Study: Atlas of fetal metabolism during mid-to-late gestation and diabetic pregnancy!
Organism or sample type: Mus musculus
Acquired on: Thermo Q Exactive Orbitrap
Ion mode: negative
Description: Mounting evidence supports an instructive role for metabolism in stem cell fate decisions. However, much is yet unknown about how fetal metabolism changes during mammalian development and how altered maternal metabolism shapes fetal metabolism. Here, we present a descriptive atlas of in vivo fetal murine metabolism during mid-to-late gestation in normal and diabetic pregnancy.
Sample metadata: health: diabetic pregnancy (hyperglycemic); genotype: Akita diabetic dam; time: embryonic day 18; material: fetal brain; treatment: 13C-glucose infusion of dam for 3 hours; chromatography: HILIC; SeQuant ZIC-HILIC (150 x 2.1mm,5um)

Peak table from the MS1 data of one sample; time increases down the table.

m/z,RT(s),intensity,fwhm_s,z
380.9044,1436,4.7e4,173,-
186.9322,1436,1.9e4,123,-
184.9368,1439,5.1e4,152,-
182.9787,1439,4.7e4,25,-
94.9692,1443,2.8e4,64,-
184.8950,1443,1.6e4,39,-
183.0274,1446,1.2e5,85,-
396.0243,1446,3.2e4,145,-
167.0523,1446,1.7e4,36,-
182.9876,1450,1.6e5,32,-
184.9854,1450,5.5e4,18,-
182.9405,1450,4.7e4,32,-
166.0598,1450,1.4e4,39,-
182.9279,1454,5.0e4,35,-
440.8708,1457,2.9e4,163,-
185.0288,1457,2.8e4,39,-
379.9078,1457,2.4e4,142,-
182.9992,1460,3.7e4,22,-
259.9199,1460,3.2e4,198,-
79.9555,1460,2.2e4,115,-
182.9304,1464,6.4e4,32,-
182.9814,1464,3.1e4,39,-
94.9548,1464,2.2e4,32,-
94.9832,1464,1.2e4,43,-
87.0436,1468,2.2e5,25,-
184.9269,1468,2.0e4,142,-
167.0523,1468,1.6e4,29,-
462.8528,1468,1.3e4,149,-
166.0316,1468,1.2e4,25,-
182.9904,1471,2.0e5,43,1
277.9305,1479,2.5e4,239,-
79.9554,1479,2.3e4,14,-
95.0038,1482,1.6e4,107,-
155.0894,1486,1.5e4,243,-
182.9962,1489,6.4e4,114,-
242.9603,1489,3.8e4,215,-
182.8975,1493,1.5e5,39,-
184.8927,1493,5.4e4,61,-
94.9690,1493,2.2e4,88,-
184.9769,1493,1.4e4,42,-
480.8630,1493,1.3e4,142,-
182.9279,1496,4.0e4,43,-
185.0282,1500,4.8e4,14,-
302.9271,1500,3.7e4,166,-
439.8743,1500,1.5e4,170,-
182.9382,1507,1.5e5,25,-
184.9891,1507,5.2e4,28,-
182.9426,1514,3.4e4,120,-
167.0523,1514,1.7e4,35,-
169.0857,1517,2.0e4,71,-
182.8950,1521,9.3e4,39,-
182.9992,1521,4.4e4,28,-
166.0456,1521,1.5e4,32,-
182.9884,1528,2.0e5,39,1
184.9318,1531,7.6e4,102,-
167.0520,1531,1.8e4,24,-
182.9374,1535,2.1e5,24,-
94.9693,1535,1.9e4,53,-
184.9886,1539,6.5e4,24,-
166.0774,1539,2.2e4,38,-
166.0315,1539,1.8e4,35,-
184.9363,1542,3.1e4,52,-
182.9788,1549,7.5e4,35,-
184.8937,1549,4.5e4,35,-
184.9761,1549,2.3e4,25,-
184.9250,1549,2.3e4,42,-
79.9555,1549,2.3e4,49,-
167.0524,1549,1.9e4,67,-
94.9545,1549,1.4e4,101,-
182.9959,1552,6.2e4,21,-
182.9455,1552,5.9e4,38,-
184.9939,1552,2.0e4,138,-
182.9272,1556,5.3e4,39,-
166.0456,1556,1.6e4,38,-
182.9925,1560,1.0e5,14,-
182.8945,1560,5.7e4,18,-
169.0855,1560,1.5e4,42,-
183.0289,1563,1.8e5,39,-
185.0261,1563,6.1e4,42,-
94.9914,1563,2.9e4,28,-
166.1102,1563,2.1e4,60,-
112.9595,1573,9.7e4,607,-
184.9514,1573,5.4e4,151,-
166.0755,1581,2.3e4,77,-
106.0395,1581,1.7e4,49,-
166.0456,1584,1.9e4,35,-
182.9351,1588,2.0e5,63,-
166.0293,1588,2.3e4,31,-
184.9840,1591,2.7e4,35,-
79.9555,1591,2.4e4,84,-
182.9896,1595,2.1e5,98,-
182.8946,1595,6.6e4,14,-
169.0856,1602,1.4e4,46,-
184.9783,1608,1.7e4,35,-
182.9327,1612,6.1e4,35,-
182.9973,1612,5.9e4,24,-
182.9812,1612,5.0e4,24,-
184.8916,1612,4.3e4,48,-
184.9428,1612,1.9e4,35,-
182.9463,1616,6.3e4,31,-
183.0022,1616,2.1e4,80,-
184.9949,1616,2.0e4,42,-
182.9419,1619,3.8e4,35,-
169.0856,1623,1.5e4,45,-
167.0522,1626,1.6e4,41,-
182.9268,1633,4.6e4,35,-
106.0396,1633,1.4e4,24,-
167.0523,1643,2.2e4,28,-
182.9374,1647,2.0e5,34,-
182.9276,1650,3.8e4,38,-
79.9555,1654,2.7e4,24,-
